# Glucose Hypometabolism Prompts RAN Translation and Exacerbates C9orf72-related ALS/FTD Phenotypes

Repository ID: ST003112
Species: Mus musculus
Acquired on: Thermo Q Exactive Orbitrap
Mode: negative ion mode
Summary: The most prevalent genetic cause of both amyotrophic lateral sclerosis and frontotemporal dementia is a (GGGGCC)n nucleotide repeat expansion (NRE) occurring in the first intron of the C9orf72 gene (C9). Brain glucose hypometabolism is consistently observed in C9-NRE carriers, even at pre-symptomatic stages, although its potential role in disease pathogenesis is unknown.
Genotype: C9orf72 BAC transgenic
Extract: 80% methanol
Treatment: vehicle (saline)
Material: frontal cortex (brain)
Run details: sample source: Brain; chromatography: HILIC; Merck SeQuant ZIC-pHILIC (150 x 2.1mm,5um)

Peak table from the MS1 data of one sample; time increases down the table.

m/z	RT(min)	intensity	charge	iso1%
238.007	9.93	4.8e4	-	-
175.025	9.93	3.4e4	-	-
163.003	9.93	2.8e4	-	-
234.047	9.93	2.7e4	-	-
194.996	9.93	2.7e4	-	-
168.066	9.93	1.7e4	-	-
191.010	9.93	1.7e4	-	-
464.949	9.95	4.1e4	-	-
165.067	9.95	3.8e4	-	-
119.039	9.95	3.6e4	-	-
213.007	9.95	2.0e4	-	-
182.997	9.97	1.2e5	-	-
154.947	9.97	1.2e5	-	-
135.071	9.97	6.0e4	-	-
223.020	9.97	4.3e4	-	-
394.958	9.97	3.7e4	-	-
202.083	9.97	3.7e4	-	-
236.065	9.97	3.2e4	-	-
258.921	9.97	2.9e4	-	-
143.046	9.97	2.2e4	-	-
103.957	9.97	1.7e4	-	-
99.006	9.99	2.2e5	-	-
232.924	9.99	2.1e5	-	-
173.957	9.99	1.6e5	1	15
108.012	9.99	1.0e5	-	-
364.984	9.99	8.9e4	-	-
154.018	9.99	7.9e4	-	-
401.057	9.99	6.5e4	-	-
310.902	9.99	6.2e4	-	-
440.946	9.99	5.6e4	-	-
382.996	9.99	5.5e4	-	-
336.898	9.99	5.0e4	-	-
233.978	9.99	4.8e4	-	-
292.946	9.99	4.7e4	-	-
376.136	9.99	4.5e4	-	-
166.054	9.99	4.3e4	-	-
362.969	9.99	3.6e4	-	-
276.931	9.99	3.6e4	-	-
234.976	9.99	3.4e4	-	-
243.062	9.99	3.4e4	-	-
328.963	9.99	3.0e4	-	-
250.986	9.99	2.9e4	-	-
233.924	9.99	2.8e4	-	-
160.061	9.99	2.7e4	-	-
143.021	9.99	2.4e4	-	-
95.980	9.99	2.2e4	-	-
112.023	9.99	2.2e4	-	-
128.030	9.99	2.1e4	-	-
284.974	9.99	2.1e4	-	-
234.921	9.99	2.0e4	-	-
180.066	9.99	1.8e4	-	-
419.008	10.01	1.5e5	1	11
437.070	10.01	1.4e5	1	15
383.046	10.01	1.4e5	-	-
161.009	10.01	1.3e5	-	-
496.985	10.01	1.0e5	-	-
381.031	10.01	8.1e4	-	-
281.977	10.01	7.2e4	-	-
442.962	10.01	6.5e4	-	-
167.013	10.01	4.3e4	-	-
209.934	10.01	3.5e4	-	-
435.054	10.01	3.1e4	-	-
257.176	10.01	2.9e4	-	-
132.982	10.01	2.7e4	-	-
292.891	10.01	2.4e4	-	-
159.102	10.01	2.1e4	-	-
293.978	10.01	2.0e4	-	-
210.931	10.03	1.5e5	-	-
272.883	10.03	8.3e4	-	-
191.067	10.03	8.0e4	-	-
322.113	10.03	4.4e4	-	-
288.909	10.03	4.1e4	-	-
365.036	10.03	4.0e4	-	-
320.092	10.03	3.8e4	-	-
226.039	10.03	3.0e4	-	-
129.092	10.03	2.5e4	-	-
88.988	10.03	2.5e4	-	-
100.985	10.03	2.3e4	-	-
229.000	10.03	2.0e4	-	-
218.030	10.03	1.8e4	-	-
170.997	10.05	2.5e5	-	-
397.004	10.05	8.7e4	-	-
147.946	10.05	7.5e4	-	-
195.906	10.05	4.3e4	-	-
193.024	10.05	3.9e4	-	-
89.003	10.05	3.8e4	-	-
265.020	10.05	3.2e4	-	-
289.056	10.05	2.8e4	-	-
300.039	10.05	2.6e4	-	-
214.832	10.05	2.6e4	-	-
141.056	10.05	2.0e4	-	-
320.026	10.07	9.9e4	-	-
321.023	10.07	6.9e4	-	-
345.023	10.07	5.3e4	-	-
228.009	10.07	4.8e4	-	-
306.076	10.07	4.8e4	-	-
256.236	10.07	2.4e4	-	-
172.025	10.07	2.2e4	-	-
245.086	10.07	2.0e4	-	-
209.989	10.07	2.0e4	-	-
